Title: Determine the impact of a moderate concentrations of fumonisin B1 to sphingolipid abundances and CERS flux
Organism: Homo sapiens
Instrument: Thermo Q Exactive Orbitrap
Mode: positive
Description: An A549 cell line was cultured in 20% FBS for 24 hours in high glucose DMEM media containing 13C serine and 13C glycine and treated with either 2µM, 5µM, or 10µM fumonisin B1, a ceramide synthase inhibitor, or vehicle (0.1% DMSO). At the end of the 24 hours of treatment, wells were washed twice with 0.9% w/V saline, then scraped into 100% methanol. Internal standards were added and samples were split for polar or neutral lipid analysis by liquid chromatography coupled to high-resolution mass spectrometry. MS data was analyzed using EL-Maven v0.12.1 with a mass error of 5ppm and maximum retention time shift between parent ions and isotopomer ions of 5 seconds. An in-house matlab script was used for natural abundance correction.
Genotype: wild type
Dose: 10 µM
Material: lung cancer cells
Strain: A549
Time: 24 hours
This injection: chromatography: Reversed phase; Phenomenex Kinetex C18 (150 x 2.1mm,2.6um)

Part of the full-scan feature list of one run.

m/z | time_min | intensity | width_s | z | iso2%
610.677 | 1.50 | 1.3e5 | 13 | - | -
356.795 | 1.50 | 1.3e5 | 17 | - | -
736.662 | 1.50 | 1.3e5 | 12 | - | -
362.868 | 1.51 | 9.2e5 | 17 | - | -
238.881 | 1.51 | 5.7e5 | 17 | - | -
245.957 | 1.51 | 5.1e5 | 23 | - | -
560.789 | 1.51 | 4.5e5 | 15 | - | -
296.839 | 1.51 | 3.3e5 | 15 | - | -
332.750 | 1.51 | 2.5e5 | 12 | - | -
241.068 | 1.51 | 2.0e5 | 23 | - | -
287.939 | 1.51 | 1.9e5 | 17 | - | -
388.910 | 1.51 | 1.8e5 | 20 | - | -
232.935 | 1.51 | 1.5e5 | 22 | - | -
422.824 | 1.52 | 4.7e5 | 16 | - | -
504.827 | 1.52 | 3.3e5 | 18 | - | -
364.865 | 1.52 | 3.1e5 | 16 | - | -
354.798 | 1.52 | 2.7e5 | 14 | - | -
470.715 | 1.52 | 2.1e5 | 12 | - | -
496.757 | 1.52 | 2.0e5 | 14 | - | -
654.659 | 1.52 | 1.7e5 | 11 | - | -
458.849 | 1.53 | 5.3e5 | 18 | - | -
436.801 | 1.53 | 4.3e5 | 15 | - | -
562.786 | 1.53 | 3.0e5 | 16 | - | -
274.792 | 1.53 | 2.5e5 | 14 | - | -
640.795 | 1.53 | 2.1e5 | 17 | - | -
472.712 | 1.53 | 1.9e5 | 12 | - | -
726.792 | 1.53 | 1.7e5 | 17 | - | -
302.913 | 1.54 | 1.5e6 | 20 | - | -
442.875 | 1.54 | 1.2e6 | 19 | 1 | 94
386.913 | 1.54 | 1.1e6 | 20 | 1 | -
304.910 | 1.54 | 1.0e6 | 18 | - | -
236.884 | 1.54 | 8.3e5 | 17 | - | -
502.830 | 1.54 | 6.9e5 | 17 | - | -
582.837 | 1.54 | 3.9e5 | 18 | - | -
376.845 | 1.54 | 3.7e5 | 16 | - | -
294.842 | 1.54 | 3.3e5 | 15 | - | -
664.840 | 1.54 | 2.8e5 | 20 | - | -
438.798 | 1.54 | 2.5e5 | 15 | - | -
586.830 | 1.54 | 2.3e5 | 18 | - | -
552.719 | 1.54 | 1.9e5 | 15 | - | -
520.802 | 1.54 | 1.9e5 | 18 | - | -
410.759 | 1.54 | 1.8e5 | 14 | - | -
716.725 | 1.54 | 1.3e5 | 17 | - | -
524.878 | 1.55 | 7.4e5 | 20 | - | -
526.875 | 1.55 | 7.2e5 | 20 | 1 | 30
518.804 | 1.55 | 3.1e5 | 20 | - | -
516.808 | 1.55 | 2.5e5 | 17 | - | -
634.722 | 1.55 | 2.2e5 | 14 | - | -
644.789 | 1.55 | 2.1e5 | 17 | - | -
598.811 | 1.55 | 2.0e5 | 19 | - | -
309.948 | 1.55 | 1.8e5 | 21 | - | -
492.763 | 1.55 | 1.7e5 | 15 | - | -
247.954 | 1.55 | 1.6e5 | 24 | - | -
401.913 | 1.55 | 1.6e5 | 23 | - | -
584.834 | 1.56 | 5.3e5 | 20 | - | -
700.751 | 1.56 | 2.4e5 | 15 | - | -
462.843 | 1.56 | 1.6e5 | 20 | - | -
298.836 | 1.56 | 1.4e5 | 14 | - | -
434.804 | 1.57 | 3.2e5 | 16 | - | -
724.795 | 1.57 | 2.5e5 | 19 | - | -
660.763 | 1.57 | 1.4e5 | 13 | - | -
460.846 | 1.57 | 5.1e5 | 20 | - | -
402.887 | 1.57 | 4.6e5 | 17 | - | -
378.842 | 1.57 | 3.4e5 | 19 | - | -
320.884 | 1.57 | 3.4e5 | 19 | - | -
576.763 | 1.57 | 2.4e5 | 17 | - | -
668.834 | 1.57 | 1.7e5 | 18 | - | -
252.858 | 1.57 | 1.5e5 | 20 | - | -
574.766 | 1.57 | 1.4e5 | 18 | - | -
318.887 | 1.58 | 4.6e5 | 21 | - | -
540.852 | 1.58 | 4.0e5 | 17 | - | -
600.808 | 1.58 | 3.0e5 | 18 | - | -
658.766 | 1.58 | 1.9e5 | 17 | - | -
702.748 | 1.58 | 1.9e5 | 15 | - | -
610.875 | 1.58 | 1.7e5 | 20 | - | -
578.760 | 1.58 | 1.7e5 | 16 | - | -
636.719 | 1.58 | 1.7e5 | 14 | - | -
468.916 | 1.59 | 1.1e6 | 21 | - | -
548.922 | 1.59 | 1.0e6 | 21 | 1 | 57
328.954 | 1.59 | 6.2e5 | 27 | - | -
642.792 | 1.59 | 3.6e5 | 18 | - | -
666.837 | 1.59 | 3.5e5 | 18 | - | -
452.903 | 1.59 | 1.6e5 | 18 | - | -
602.805 | 1.59 | 1.5e5 | 17 | - | -
542.849 | 1.60 | 3.8e5 | 19 | - | -
722.798 | 1.60 | 1.6e5 | 17 | - | -
403.910 | 1.60 | 1.6e5 | 20 | - | -
740.769 | 1.60 | 1.5e5 | 16 | - | -
400.890 | 1.61 | 6.4e5 | 18 | - | -
606.881 | 1.61 | 4.9e5 | 20 | 1 | 100
261.931 | 1.61 | 2.1e5 | 17 | - | -
748.840 | 1.61 | 1.9e5 | 15 | - | -
331.002 | 1.61 | 1.6e5 | 19 | - | -
632.922 | 1.62 | 3.9e5 | 19 | - | -
409.964 | 1.62 | 2.9e5 | 21 | - | -
394.945 | 1.62 | 2.5e5 | 23 | - | -
380.840 | 1.62 | 1.3e5 | 18 | - | -
299.009 | 1.63 | 5.1e5 | 26 | - | -
746.843 | 1.63 | 1.9e5 | 18 | - | -
389.041 | 1.64 | 1.8e5 | 16 | - | -
682.811 | 1.64 | 2.2e5 | 14 | - | -
706.855 | 1.64 | 1.9e5 | 13 | - | -
688.884 | 1.65 | 3.4e5 | 18 | 1 | 99
624.852 | 1.65 | 3.1e5 | 17 | - | -
470.913 | 1.65 | 1.7e5 | 19 | - | -
343.955 | 1.65 | 1.5e5 | 26 | - | -
680.814 | 1.65 | 1.5e5 | 19 | - | -
482.893 | 1.66 | 6.9e5 | 20 | - | -
484.890 | 1.66 | 4.6e5 | 18 | - | -
426.932 | 1.66 | 4.3e5 | 17 | - | -
296.009 | 1.66 | 2.1e5 | 24 | - | -
316.028 | 1.66 | 2.0e5 | 22 | - | -
544.846 | 1.66 | 1.5e5 | 18 | - | -
273.043 | 1.66 | 1.3e5 | 26 | - | -
296.066 | 1.67 | 1.5e6 | 14 | - | -
410.957 | 1.67 | 1.1e6 | 23 | - | -
492.961 | 1.67 | 8.4e5 | 20 | 1 | -
285.996 | 1.67 | 6.4e5 | 26 | - | -
508.935 | 1.67 | 3.5e5 | 16 | - | -
566.893 | 1.67 | 3.2e5 | 17 | - | -
221.042 | 1.67 | 2.3e5 | 16 | - | -
704.858 | 1.67 | 2.0e5 | 13 | - | -
425.958 | 1.67 | 1.7e5 | 16 | - | -
225.035 | 1.67 | 1.5e5 | 33 | - | -
506.938 | 1.68 | 9.1e5 | 16 | - | -
630.926 | 1.68 | 6.8e5 | 19 | 1 | -
276.902 | 1.68 | 6.3e5 | 18 | - | -
656.966 | 1.68 | 2.5e5 | 15 | - | -
476.948 | 1.68 | 2.4e5 | 21 | - | -
333.992 | 1.68 | 2.3e5 | 18 | - | -
558.951 | 1.68 | 1.7e5 | 17 | - | -
655.973 | 1.68 | 1.5e5 | 14 | - | -
385.919 | 1.68 | 1.3e5 | 19 | - | -
712.929 | 1.69 | 3.9e5 | 15 | - | -
355.046 | 1.70 | 3.3e5 | 14 | - | -
491.967 | 1.70 | 3.2e5 | 18 | - | -
622.855 | 1.70 | 2.5e5 | 20 | - | -
287.993 | 1.70 | 2.1e5 | 27 | - | -
564.896 | 1.70 | 4.7e5 | 16 | - | -
517.013 | 1.70 | 1.8e5 | 14 | - | -
246.095 | 1.70 | 1.7e5 | 19 | - | -
498.867 | 1.70 | 1.4e5 | 16 | - | -
314.983 | 1.70 | 1.4e5 | 15 | - | -
679.014 | 1.71 | 1.4e6 | 13 | 1 | -
362.095 | 1.71 | 1.1e6 | 10 | 1 | -
310.040 | 1.71 | 9.9e5 | 20 | - | -
654.970 | 1.71 | 8.9e5 | 16 | - | -
342.931 | 1.71 | 7.2e5 | 19 | - | -
588.941 | 1.71 | 5.8e5 | 14 | 1 | 39
598.015 | 1.71 | 5.3e5 | 15 | 1 | -
736.973 | 1.71 | 5.2e5 | 13 | 1 | 28
646.899 | 1.71 | 3.2e5 | 15 | - | -
344.928 | 1.71 | 2.7e5 | 20 | - | -
714.925 | 1.71 | 2.7e5 | 14 | - | -
305.157 | 1.71 | 2.5e5 | 26 | - | -
728.902 | 1.71 | 2.0e5 | 12 | - | -
367.999 | 1.71 | 2.0e5 | 20 | - | -
532.005 | 1.71 | 1.7e5 | 15 | - | -
378.069 | 1.71 | 1.7e5 | 11 | - | -
444.099 | 1.71 | 1.6e5 | 9 | - | -
353.006 | 1.71 | 1.5e5 | 15 | - | -
328.036 | 1.71 | 1.4e5 | 21 | - | -
233.079 | 1.71 | 1.3e5 | 20 | - | -
281.095 | 1.72 | 3.1e5 | 13 | - | -
278.899 | 1.72 | 2.5e5 | 16 | - | -
648.896 | 1.72 | 2.3e5 | 14 | - | -
326.056 | 1.72 | 2.3e5 | 16 | - | -
327.084 | 1.72 | 1.8e5 | 19 | - | -
522.912 | 1.72 | 1.7e5 | 13 | - | -
297.069 | 1.72 | 1.5e5 | 13 | - | -
730.899 | 1.72 | 1.5e5 | 15 | - | -
672.941 | 1.72 | 1.4e5 | 16 | - | -
516.966 | 1.72 | 1.3e5 | 17 | - | -
271.002 | 1.73 | 3.7e5 | 19 | - | -
556.050 | 1.73 | 1.9e5 | 13 | - | -
424.934 | 1.74 | 1.1e6 | 19 | - | -
228.037 | 1.74 | 8.1e5 | 27 | - | -
612.985 | 1.74 | 6.7e5 | 13 | 1 | -
340.072 | 1.74 | 6.3e5 | 16 | - | -
392.043 | 1.74 | 4.8e5 | 18 | - | -
670.944 | 1.74 | 3.6e5 | 13 | - | -
450.002 | 1.74 | 2.8e5 | 16 | - | -
440.908 | 1.74 | 2.0e5 | 13 | - | -
258.069 | 1.74 | 1.8e5 | 18 | - | -
326.014 | 1.74 | 1.5e5 | 15 | - | -
664.999 | 1.75 | 1.8e5 | 14 | - | -
546.956 | 1.75 | 1.6e5 | 13 | - | -
530.982 | 1.76 | 1.5e6 | 13 | 1 | 7
300.946 | 1.76 | 5.4e5 | 17 | - | -
270.957 | 1.76 | 3.9e5 | 23 | - | -
434.963 | 1.76 | 1.9e5 | 19 | - | -
422.075 | 1.76 | 1.6e5 | 17 | - | -
374.056 | 1.76 | 1.4e5 | 15 | - | -
418.989 | 1.77 | 7.5e5 | 19 | - | -
474.047 | 1.77 | 4.5e5 | 15 | - | -
582.996 | 1.77 | 3.2e5 | 15 | 1 | -
336.986 | 1.77 | 5.2e5 | 22 | - | -
694.988 | 1.77 | 3.5e5 | 12 | - | -
464.953 | 1.77 | 2.4e5 | 13 | - | -
311.110 | 1.77 | 1.7e5 | 26 | - | -
